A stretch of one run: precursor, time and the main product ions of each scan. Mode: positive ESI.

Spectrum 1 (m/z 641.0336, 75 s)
183.9616:185
185.9409:98
191.0112:98
211.1123:94
245.8793:154
247.9310:154
272.9489:106
288.9266:102
290.9302:94
310.9958:130
327.9745:91
339.2021:110
398.9501:87
418.8721:126
455.9843:209
478.9901:91
501.0175:118
518.0052:201
597.8773:94
602.0228:1000
603.0115:114
604.0228:177
618.0018:161
621.6727:87
622.0330:134
637.9839:118

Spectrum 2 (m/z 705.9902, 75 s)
86.9077:40
191.9548:33
225.9898:26
268.9883:29
316.9456:47
363.2059:37
414.9714:34
471.9052:28
492.7944:26
502.9809:38
561.5617:29
599.9837:27
601.1127:26
601.9518:51
602.0223:140
607.8938:26
621.9908:51
639.9630:27
641.2227:31
643.0815:27
643.8955:37
644.0082:1000
644.0933:36
644.8931:31
645.0093:165
646.0243:68
685.9701:56
705.9839:501

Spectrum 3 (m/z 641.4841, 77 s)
244.9171:75
246.9210:69
247.9250:75
254.9140:75
271.9267:83
287.9848:67
308.0034:88
309.9540:125
332.9991:88
365.8642:67
373.9760:77
377.2574:64
393.9763:75
402.8593:67
415.4893:83
415.9734:107
442.8763:77
455.9824:141
540.0015:104
542.0065:67
543.1064:83
561.9803:93
581.5557:88
582.0206:184
602.0267:1000
603.0237:64
639.6521:117
639.9526:69

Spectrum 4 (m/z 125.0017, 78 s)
82.0667:70
84.9169:62
84.9587:1000
96.9955:111
102.9701:189
113.0362:65
120.9812:254

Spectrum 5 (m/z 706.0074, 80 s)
80.9515:26
84.0800:32
123.9951:42
181.9612:30
196.9624:30
311.9440:27
327.8128:40
373.9625:26
402.1160:34
443.1773:44
488.9004:34
489.9371:36
516.9401:26
535.9338:27
582.0358:88
587.3993:39
602.0258:129
602.9857:51
622.0304:86
640.9896:29
642.0038:40
642.5174:27
644.0110:1000
644.9995:48
646.9763:35
650.0027:30
665.9844:35
685.9657:36

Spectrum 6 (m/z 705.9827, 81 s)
83.0231:29
84.9099:25
84.9595:25
242.9322:30
244.9225:42
270.9072:28
287.9490:28
293.9845:30
312.9151:32
331.9490:35
393.9673:25
416.9664:46
455.9876:39
539.3237:39
582.0093:74
602.0264:165
602.7543:24
622.0142:46
623.0349:25
641.0020:89
643.7233:30
643.9188:70
644.0124:1000
645.0150:171
646.0089:30
685.5934:27
685.9667:49
705.9816:565

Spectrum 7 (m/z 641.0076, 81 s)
200.9410:59
226.9280:57
247.9377:76
266.9289:99
269.9645:82
309.9532:138
319.9468:63
329.0010:92
338.2146:55
383.2025:57
393.9639:122
398.9851:55
455.9876:71
537.9999:59
538.0347:69
540.0063:94
542.0001:92
543.0065:55
562.0267:88
582.0159:71
602.0244:778
626.7183:63
637.9855:115
640.9980:1000

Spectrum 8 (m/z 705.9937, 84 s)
165.9424:35
189.0057:35
254.9329:35
338.9911:41
356.0942:44
363.2361:45
395.9592:47
404.3443:42
448.0107:34
452.3415:42
478.8196:34
494.4190:38
500.9135:37
501.9614:40
507.7803:34
519.9984:44
602.0171:123
602.9878:35
603.0209:57
622.0432:108
623.0470:38
644.0118:1000
644.9553:41
645.0276:83
646.0154:40
649.9909:41
653.5619:54
679.8334:35

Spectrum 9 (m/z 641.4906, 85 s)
102.8487:85
183.9556:111
204.9802:83
212.9104:76
229.9188:58
232.9541:74
265.9431:58
287.9542:99
296.9320:67
302.9899:78
322.2640:62
394.4659:62
453.9802:92
455.9914:94
459.8920:60
487.0408:69
503.8511:64
518.0078:106
538.2198:74
547.9233:67
562.0111:106
566.3427:69
582.0186:219
602.0231:1000
603.0333:244
604.0180:81
617.9738:150
637.9752:94

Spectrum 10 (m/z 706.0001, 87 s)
84.9599:112
86.0927:54
165.0225:40
167.0293:37
254.9340:37
265.9674:47
273.9404:41
357.8059:49
415.9744:73
476.9976:44
481.8258:37
520.0026:46
540.0187:40
541.0121:38
562.0023:64
582.0172:60
602.0256:138
618.0007:44
622.0320:149
623.0342:35
637.9645:38
639.9712:38
642.5375:55
644.0108:1000
644.8483:49
645.0137:133
661.7624:34
667.2014:41

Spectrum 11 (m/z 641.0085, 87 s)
200.9373:40
229.9251:44
232.9840:42
284.9477:47
285.9465:44
289.9416:54
290.9323:77
331.1410:94
353.9616:58
373.9684:49
374.9760:51
393.9691:42
455.9863:94
461.9848:47
478.9891:42
534.3646:51
538.0145:86
542.0077:84
562.0259:52
582.0236:108
583.0054:42
601.9496:56
602.0286:482
603.0327:65
604.0228:51
635.9820:66
637.9545:61
641.0062:1000

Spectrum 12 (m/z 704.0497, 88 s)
83.0035:34
118.0929:46
169.0137:34
229.9395:34
254.9273:38
272.9345:40
326.9359:46
365.0182:38
408.9493:31
411.1704:39
437.9831:30
455.9674:49
456.0013:39
498.8194:39
562.0192:35
562.0598:50
580.9600:36
582.0112:31
597.9442:43
602.0190:97
603.0212:68
622.0111:96
634.7589:35
644.0100:1000
644.9579:34
645.0197:89
659.0303:32
685.9691:49

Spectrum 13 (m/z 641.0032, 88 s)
162.9627:99
178.8883:73
239.8996:64
258.9768:64
264.9375:67
285.8907:73
309.9532:70
311.0019:102
327.9636:132
394.9799:67
450.8289:88
491.7686:79
513.2002:70
515.9418:70
521.9935:132
540.0083:178
556.1843:73
560.1151:67
562.0200:102
577.9426:76
582.0187:371
601.9460:135
602.0236:1000
603.0214:102
617.9536:85
627.0830:70
628.6334:76
641.0058:921

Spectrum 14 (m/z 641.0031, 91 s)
191.9590:112
195.9031:80
228.9781:109
245.9400:105
248.7482:130
270.9330:80
313.9460:130
352.0187:80
383.0596:120
476.9746:80
479.9489:91
517.8300:80
527.7933:87
537.9506:123
555.3262:101
562.0046:91
581.8806:112
582.0245:109
602.0244:862
603.0279:170
603.8241:120
616.2286:87
616.5342:120
619.9374:101
631.0073:80
640.9977:1000

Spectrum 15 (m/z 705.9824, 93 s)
125.9884:58
179.0141:50
247.9297:48
248.9155:56
265.9427:64
269.9428:46
289.9431:46
297.9919:62
321.2763:60
334.9713:50
371.9882:56
386.9474:50
397.0333:56
404.8613:52
434.9417:54
497.9644:56
573.8969:50
583.0212:66
602.0281:305
622.0290:127
637.9689:56
643.7795:52
644.0114:825
645.0164:253
657.9922:48
665.9601:58
666.2710:50
705.9792:1000

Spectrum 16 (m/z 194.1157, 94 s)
81.0693:65
88.9529:119
125.9637:61
135.0435:239
135.1252:140
136.0486:58
136.9582:75
141.9601:72
146.8636:55
155.0072:65
168.9826:96
194.1195:1000

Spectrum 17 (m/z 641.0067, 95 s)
189.9288:49
200.9782:54
232.8999:52
246.9204:45
268.9915:60
269.9312:71
287.9586:82
289.9438:45
290.9261:60
318.9876:71
331.9611:43
331.9828:49
375.3124:64
397.9482:60
439.3951:62
476.0102:75
517.9949:86
523.2408:58
536.4436:49
540.9346:60
562.0043:52
578.9545:51
582.0229:118
583.0195:51
599.3348:90
602.0222:635
603.0382:92
641.0054:1000

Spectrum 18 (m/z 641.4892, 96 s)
120.9773:63
166.0037:58
225.9731:90
236.9865:74
318.7153:77
327.9460:53
338.0045:72
351.9626:65
352.9510:72
362.9651:74
382.8527:67
425.8683:72
434.9773:63
448.3205:53
473.9858:79
480.1441:67
513.9561:77
538.0088:53
539.9972:88
540.9983:97
562.0162:111
582.0068:84
583.0560:77
598.3233:81
599.9705:56
602.0244:1000
603.0145:149
639.7181:56

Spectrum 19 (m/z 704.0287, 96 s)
184.9624:38
228.9168:51
234.9381:40
249.0929:53
252.9927:46
290.9285:46
341.0286:46
369.8561:63
370.9130:70
372.4115:46
373.9701:53
378.9698:59
416.9580:44
549.9496:42
602.0222:231
603.0292:89
622.0302:61
635.5127:46
638.6237:85
642.5171:59
643.8598:47
644.0070:1000
645.0190:258
645.9721:51
665.9825:46
678.0078:61
685.9629:106
687.2215:51

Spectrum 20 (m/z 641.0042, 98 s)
170.9705:45
248.9805:39
262.9206:39
265.9453:37
274.9330:40
278.9456:37
281.9522:56
309.9567:39
374.9655:37
391.9738:36
460.8222:35
513.2167:36
518.0038:62
534.7632:36
538.0024:34
541.9877:48
562.0073:93
582.0181:77
599.4305:37
602.0252:462
603.0312:117
639.3412:45
639.4676:35
641.0060:1000

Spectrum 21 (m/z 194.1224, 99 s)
89.0559:396
117.9984:153
135.0444:1000
167.9668:225
170.9733:711

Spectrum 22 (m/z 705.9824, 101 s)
83.0588:28
176.9341:26
265.9420:26
310.9924:43
329.9586:27
334.9405:28
337.7968:37
342.9565:33
357.2254:34
397.0274:31
540.0145:29
552.3372:40
589.0977:27
602.0420:107
613.6746:48
617.9514:34
622.0313:67
628.4451:33
640.9865:26
643.8755:48
644.0094:1000
644.1088:43
644.9578:34
645.0148:177
646.0268:52
678.0138:28
686.9883:35
705.9764:608

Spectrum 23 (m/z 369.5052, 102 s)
85.1014:430
99.0790:316
135.1174:304
136.9909:291
149.1305:329
182.9727:279
197.0673:557
265.9461:747
271.8712:279
274.9325:279
289.8947:316
302.0690:304
305.0175:304
305.9752:367
311.2826:316
317.9983:392
318.7043:367
325.9030:304
327.1894:354
331.9446:557
338.6833:430
340.0025:304
348.0029:367
349.0070:367
350.0084:709
354.8909:405
358.0111:1000
359.0096:443

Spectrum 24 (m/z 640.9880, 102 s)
177.7920:80
247.9296:83
248.9170:128
264.9233:93
265.9133:83
289.9477:68
308.9145:65
373.9600:128
374.2148:73
375.9449:80
390.8422:70
399.0684:70
418.4760:70
435.9456:80
439.3794:75
453.9987:111
455.9997:111
518.0002:206
522.3640:106
523.3058:111
539.9985:83
562.0184:151
582.0028:148
597.9866:128
602.0204:1000
603.0266:143
615.9888:88
637.9966:90

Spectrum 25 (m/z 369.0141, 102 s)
129.0549:417
167.9953:583
172.0164:479
185.9473:542
186.9619:1000
215.9665:479
226.9117:438
243.9364:646
251.9275:479
260.0061:583
269.8879:812
278.9883:458
279.1384:646
287.9280:750
298.7263:479
311.8155:688
311.9382:500
313.9471:604
318.2040:417
349.0035:625
349.8596:458
351.0165:542
357.8858:417
357.9950:625
360.9379:479
364.9832:833
367.0872:438

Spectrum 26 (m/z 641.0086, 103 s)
162.9248:62
215.8971:54
220.9653:58
227.9879:63
245.9402:105
246.9200:70
247.9376:98
247.9734:79
270.9823:47
274.9287:54
291.9638:56
311.9473:62
326.8521:54
412.7427:49
435.9846:105
517.9991:56
540.0044:70
542.0030:153
559.4630:58
562.0214:62
579.2600:47
582.0204:83
583.0309:60
601.9078:63
602.0215:542
603.0333:49
637.9690:65
641.0066:1000

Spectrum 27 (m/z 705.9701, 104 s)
83.0186:55
245.9447:44
285.9489:51
383.9168:53
396.0298:42
400.3650:47
457.0060:47
476.7819:42
498.0293:57
508.8746:47
522.0746:53
602.0263:181
603.0201:53
603.0579:58
609.1246:42
619.2075:46
622.0281:106
628.0872:49
632.1470:53
637.9565:57
641.0081:66
643.0045:42
643.6381:47
643.9189:93
644.0150:1000
645.0119:148
690.0464:49
705.9783:847

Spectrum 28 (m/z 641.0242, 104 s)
183.9861:64
212.9120:86
219.9383:64
248.9404:66
258.9799:64
288.9263:68
310.0194:61
352.7851:61
369.9783:99
374.9455:61
393.2379:101
393.9753:94
455.1887:66
455.9860:118
456.1728:70
478.9990:61
540.0083:64
541.9996:110
580.3701:72
581.9931:70
582.0204:136
583.0146:90
602.0208:1000
603.0313:68
606.9668:68
616.0245:70
622.0207:70
638.9818:66

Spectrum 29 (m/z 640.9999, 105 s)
170.9677:64
190.0371:38
207.9728:54
229.9172:46
248.8593:43
328.2219:43
393.9812:64
399.9686:43
435.9709:52
455.9728:43
482.1751:61
492.9954:43
498.9046:41
503.1728:51
518.0153:63
538.0123:75
540.0023:69
544.9317:40
562.0110:80
582.0090:63
602.0228:588
603.0182:161
617.9664:40
622.0302:112
637.9913:95
641.0052:1000

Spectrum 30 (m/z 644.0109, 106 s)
183.9573:13
214.9226:8
228.9744:12
249.9279:7
269.9351:7
271.9312:8
328.9946:8
393.9680:9
394.9519:7
481.4955:7
518.0044:19
519.1675:10
538.4443:11
540.0068:7
582.0105:15
583.3474:10
590.4406:7
602.0231:67
603.0209:17
605.0355:10
617.8857:7
619.9407:9
637.9349:8
641.0026:135
641.5021:45
642.0016:35
642.5005:16
644.0112:1000

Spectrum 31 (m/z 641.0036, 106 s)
185.9510:54
228.9653:54
232.9149:52
254.9203:50
280.9804:62
288.9354:48
393.9735:68
401.0267:89
414.9695:75
435.9845:54
455.9772:58
456.0244:100
461.9861:91
517.2997:52
517.9891:71
520.0364:58
540.0096:120
557.8865:50
562.0118:66
576.7956:56
582.0051:73
583.0100:60
602.0227:967
602.5016:58
603.0251:114
617.9760:91
639.0403:50
641.0010:1000

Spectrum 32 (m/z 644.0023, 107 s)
186.9637:25
254.9213:18
269.9413:18
271.0074:22
331.9578:18
332.9330:18
336.1454:17
369.9716:18
455.9975:15
478.0045:23
518.0205:32
540.0099:18
562.0148:66
579.9584:15
583.0367:19
597.9557:21
599.9526:15
601.9661:30
602.0242:193
603.0405:36
605.5213:15
637.9641:35
640.9464:18
640.9996:195
641.5021:83
641.9957:23
642.5008:25
644.0110:1000

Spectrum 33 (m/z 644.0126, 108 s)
145.0200:11
210.9185:10
224.9640:12
247.9322:17
319.0004:10
373.9394:15
455.9890:23
514.8333:12
517.9982:17
521.9973:15
550.5634:13
574.2542:15
582.0139:17
597.3359:14
597.9650:10
601.9580:12
602.0249:105
603.0311:25
604.0326:14
617.9801:14
622.0364:19
628.9334:12
637.9741:21
640.9346:14
641.0023:135
641.2441:20
641.5005:59
644.0086:1000

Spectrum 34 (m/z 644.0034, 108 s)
205.9902:13
231.0003:10
247.9334:16
271.9237:10
310.9409:10
331.9587:13
334.9325:10
368.9433:12
373.9601:19
416.9554:13
457.9630:12
466.9237:11
537.9919:15
539.9785:13
562.0087:18
581.9938:10
596.3970:12
597.9738:13
601.8524:13
602.0208:175
602.9791:18
637.9129:11
640.8538:18
641.0062:167
641.4410:11
641.5018:59
642.0034:21
644.0124:1000

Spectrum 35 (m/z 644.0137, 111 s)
191.9544:10
254.9300:15
269.9268:12
270.9232:9
309.0109:15
309.9741:9
311.9529:23
312.9055:12
319.7187:13
333.8217:10
462.7947:9
463.6522:10
501.9958:13
504.8871:9
518.0026:22
540.0015:22
562.0027:25
582.0189:20
583.0138:13
602.0256:128
603.0296:19
617.9433:10
640.8917:12
641.0012:169
641.5096:44
642.0016:13
642.4980:12
644.0111:1000

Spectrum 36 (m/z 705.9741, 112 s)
86.0955:47
203.0235:49
228.9136:57
254.9273:49
349.9225:55
368.9658:49
374.0212:88
378.9538:53
394.9506:68
457.9820:106
458.0638:49
522.8907:55
527.9478:53
530.4990:57
562.0098:80
563.0031:57
597.9728:49
602.0181:270
622.0236:229
640.6088:51
641.0027:131
643.9124:80
644.0098:1000
645.0236:145
645.9969:57
657.9772:112
685.9800:131
705.9819:609

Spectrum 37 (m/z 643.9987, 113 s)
217.0719:61
230.9271:78
244.9175:63
247.0178:70
247.9379:57
251.9528:67
254.9249:82
255.1035:65
302.8931:59
373.9688:55
428.8644:74
457.1458:57
457.3559:67
475.9865:63
495.7350:76
539.9961:70
542.0009:110
564.0346:70
582.0211:124
602.0266:643
603.0223:190
622.0288:114
637.9642:89
640.8536:86
641.0038:1000
641.2250:91
641.4929:314
641.9955:78

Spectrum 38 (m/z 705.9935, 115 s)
86.0941:36
223.0106:35
289.9392:35
290.9268:36
304.9221:46
320.0806:49
338.9008:44
354.0179:56
449.7374:52
465.0082:57
477.5302:40
500.9279:36
518.0074:38
539.9883:44
540.0182:49
561.1252:41
583.8013:40
593.9560:44
601.9978:106
602.0309:143
622.0392:171
644.0070:1000
644.9493:44
645.0029:213
646.0383:52
685.9733:44
697.9705:70
705.9905:298

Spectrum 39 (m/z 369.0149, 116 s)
94.9654:480
138.9822:500
159.1165:540
175.0303:640
183.0061:1000
183.9300:500
204.8552:480
223.9316:500
229.9204:780
233.9897:560
243.9421:560
247.0530:580
247.9388:660
270.9131:540
272.9401:520
280.0695:640
285.9822:520
286.9632:600
313.9621:520
318.6922:480
327.9783:520
338.0022:500
338.9946:580
340.2287:880
343.0066:580
346.4075:600
348.0033:820
360.0139:920

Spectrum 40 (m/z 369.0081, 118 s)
147.0222:446
186.9660:378
206.8860:351
240.9624:446
243.9394:406
247.9316:729
269.9413:351
271.9342:432
276.7085:432
281.8628:527
287.0493:419
288.9308:567
297.9910:378
307.9897:419
313.9500:338
338.9640:338
339.2195:365
339.7170:514
340.1857:406
341.1881:378
348.7382:514
349.0053:1000
351.1806:338
353.9734:446
356.4383:338
358.0211:703
358.2571:378
360.0110:973

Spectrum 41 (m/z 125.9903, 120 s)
84.9584:1000
85.0664:83
102.9604:55
102.9732:176
103.9770:69
114.0450:169
118.0383:166
120.9790:169

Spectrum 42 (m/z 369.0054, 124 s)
93.0694:320
126.1402:387
175.0285:333
201.1616:387
247.9314:1000
261.2743:600
276.9865:413
287.0711:333
287.9519:333
288.9948:387
290.0054:440
294.9426:493
307.9609:333
309.1380:333
310.9956:347
317.0031:347
326.8991:333
333.8247:507
333.9214:320
335.2136:320
338.3146:320
339.2178:653
340.9451:427
342.0812:547
347.9794:427
348.9845:440
357.2597:347

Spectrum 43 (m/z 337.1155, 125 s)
81.0699:513
93.0679:513
216.9764:590
241.9073:487
266.1006:1000
268.9413:923
281.0824:590
282.0625:410
291.0820:769
291.8237:538
292.9922:615
297.1101:462
306.0809:590
319.1898:538
331.2169:487
335.1497:615

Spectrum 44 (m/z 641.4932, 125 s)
241.9399:137
243.0479:96
243.9444:157
245.9374:205
251.9125:116
288.9291:106
290.9323:126
313.9825:126
322.9202:99
351.9600:229
398.9729:109
415.9836:106
455.9952:212
457.8383:109
502.9148:102
515.8843:113
518.0024:191
519.9988:147
523.0134:109
540.9880:109
542.0000:143
582.0185:294
583.0270:174
586.3720:109
602.0126:1000
603.0235:341
617.9789:167
637.9730:236

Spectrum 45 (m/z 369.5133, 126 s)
204.9767:384
214.9048:384
229.9206:1000
247.9326:644
266.9329:452
267.9420:630
270.9839:589
281.8603:438
285.9443:466
285.9799:384
294.0522:562
301.1328:548
311.9517:507
328.7311:438
331.4062:397
332.9547:425
338.9970:740
339.7084:507
347.4113:384
349.0015:740
353.9585:397
357.4416:425
357.9972:493
367.0228:616

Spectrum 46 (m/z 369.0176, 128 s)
83.0837:409
111.1144:515
149.9457:394
171.9540:455
181.9631:394
193.9866:470
220.8566:439
227.9931:545
243.9398:439
245.9338:606
247.9348:909
256.9808:545
262.2628:394
270.9859:485
274.9315:424
285.9493:636
288.9322:485
297.9935:485
313.9443:515
327.9570:545
331.9503:545
338.0072:561
339.2235:500
347.0830:606
349.9367:606
350.0038:409
358.0068:1000
359.2706:742

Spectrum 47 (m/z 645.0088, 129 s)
178.8912:119
188.0040:119
221.0057:97
221.9379:97
237.1651:159
245.9093:123
309.9459:123
331.9529:282
351.9640:97
352.9260:115
357.2296:101
371.0262:101
395.9645:97
437.8935:101
456.5139:101
468.8589:97
506.6866:92
535.4912:119
566.0432:101
578.9387:92
588.8116:106
590.9833:141
601.8398:128
602.0220:432
603.0291:115
641.0154:154
641.5038:1000
642.0101:507

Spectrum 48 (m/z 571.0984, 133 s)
219.0761:36
226.0204:28
235.9776:20
239.0004:21
239.9404:23
261.8747:20
272.9347:23
293.0154:232
294.0125:20
295.0033:29
295.1189:20
296.0259:37
301.0717:1000
302.0722:209
303.0764:53
342.1077:32
350.9774:20
364.0063:28
413.9767:21
417.7246:23
435.9868:40
467.8550:20
490.0088:33
515.2390:29
519.0001:24
519.4622:20

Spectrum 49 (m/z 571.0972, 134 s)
293.0132:128
294.0177:20
295.0092:34
301.0733:1000
302.0757:150
303.0737:45

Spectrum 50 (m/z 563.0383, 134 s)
156.0100:58
271.0348:68
272.0324:29
279.0921:26
293.0147:1000
294.0165:167
295.0121:102
311.0270:59
334.0454:25
345.0026:21
363.0098:40

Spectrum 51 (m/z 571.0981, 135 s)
146.0696:61
188.0007:46
237.1436:36
244.9156:38
246.9189:38
269.9440:51
274.8815:43
292.9844:39
293.0195:263
294.0116:39
298.9677:38
301.0730:1000
302.0788:347
303.0714:122
311.0132:41
343.2057:36
363.0104:36
395.9736:36
403.9686:39
432.9681:38
446.1358:38
473.0082:36
474.0011:48
487.5226:39
491.0083:38
502.5037:43
553.0212:43
569.2233:59

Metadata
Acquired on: impact
Run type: standard
Method: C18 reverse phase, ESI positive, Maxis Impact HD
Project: Malawi Legume Study
